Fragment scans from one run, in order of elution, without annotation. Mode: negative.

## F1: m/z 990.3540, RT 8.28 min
{954.2059 168; 972.3346 168; 976.3171 336; 976.3566 1000; 977.3491 168}

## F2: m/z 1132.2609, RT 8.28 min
{280.0404 120; 565.0256 120; 583.0565 120; 748.0948 241; 748.1371 120; 766.1387 361; 931.1427 241; 931.1813 481; 931.2327 120; 932.1763 120; 949.1386 241; 949.1646 479; 949.2036 722; 949.2338 120; 949.2988 120; 952.3404 120; 990.3332 241; 1132.2689 1000}

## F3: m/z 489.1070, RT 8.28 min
{78.9566 1000; 96.9649 500; 122.9846 1000; 158.9232 500; 191.0182 500; 253.0973 500; 282.0286 500; 306.0606 500}

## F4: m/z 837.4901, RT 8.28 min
{122.9815 147; 306.0458 147; 837.4973 1000}

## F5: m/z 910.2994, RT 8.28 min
{565.0189 250; 565.0590 250; 728.1222 250; 748.1141 500; 748.1294 250; 837.4810 500; 837.5095 250; 838.4654 250; 850.2858 250; 851.1833 250; 851.2407 250; 910.3022 1000}

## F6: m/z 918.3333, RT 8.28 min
{96.9676 18; 280.0428 18; 735.1078 18; 744.1492 18; 826.2390 18; 837.4160 18; 900.3120 54; 900.3331 18; 910.2684 18; 915.4520 36; 918.3240 1000}

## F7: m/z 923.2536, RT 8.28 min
{611.1512 183; 740.1834 1000; 741.1777 183; 831.7735 183; 918.2942 183; 918.3282 365; 918.3538 730; 919.3547 183; 923.2615 183}

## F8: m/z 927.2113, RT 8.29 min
{78.9541 89; 96.9690 89; 176.9343 222; 194.9475 823; 280.0310 374; 378.0090 222; 463.1020 89; 543.0522 89; 561.0746 260; 581.0225 89; 628.1500 133; 628.1711 89; 646.1746 749; 726.1254 222; 744.1301 1000; 744.1837 175; 745.1385 89; 829.2386 507}

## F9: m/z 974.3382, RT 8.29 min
{96.9649 66; 194.9377 66; 242.0611 66; 280.0287 131; 378.0117 131; 425.0696 197; 628.1641 474; 646.1746 131; 672.1879 131; 731.2498 197; 731.2764 131; 811.2183 1000; 829.2346 328; 829.2629 131; 855.1973 131; 855.2343 131; 855.2631 197; 914.3172 476}

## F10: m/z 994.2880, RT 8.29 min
{280.0193 77; 445.0893 77; 628.1288 154; 628.1641 231; 629.1224 77; 708.1057 77; 740.1528 77; 811.2343 1000; 812.2151 154; 812.2431 77; 829.2264 77; 914.3342 154; 992.3993 77; 992.6782 77; 994.2947 762}

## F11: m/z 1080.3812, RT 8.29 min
{628.1500 109; 811.1982 109; 994.2593 109; 994.3302 109; 1080.3713 1000}

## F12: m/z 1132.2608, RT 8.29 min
{96.9690 166; 280.0428 166; 387.0975 166; 748.1025 332; 766.1387 498; 811.2022 166; 931.1298 332; 931.1727 498; 948.9785 166; 949.1862 826; 949.2295 332; 1080.3529 166; 1080.4268 166; 1114.2560 166; 1132.2452 1000}

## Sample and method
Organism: Homo sapiens
MS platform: ABI Sciex 6600 TripleTOF
Study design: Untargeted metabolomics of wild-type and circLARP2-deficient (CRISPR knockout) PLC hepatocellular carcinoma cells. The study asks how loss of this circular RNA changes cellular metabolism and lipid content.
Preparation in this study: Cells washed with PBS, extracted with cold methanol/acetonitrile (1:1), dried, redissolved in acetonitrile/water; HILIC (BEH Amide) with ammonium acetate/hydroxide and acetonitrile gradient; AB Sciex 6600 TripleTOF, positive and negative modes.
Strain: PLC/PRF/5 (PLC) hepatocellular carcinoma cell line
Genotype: circLARP2 knockout
Material: Cultured cells
This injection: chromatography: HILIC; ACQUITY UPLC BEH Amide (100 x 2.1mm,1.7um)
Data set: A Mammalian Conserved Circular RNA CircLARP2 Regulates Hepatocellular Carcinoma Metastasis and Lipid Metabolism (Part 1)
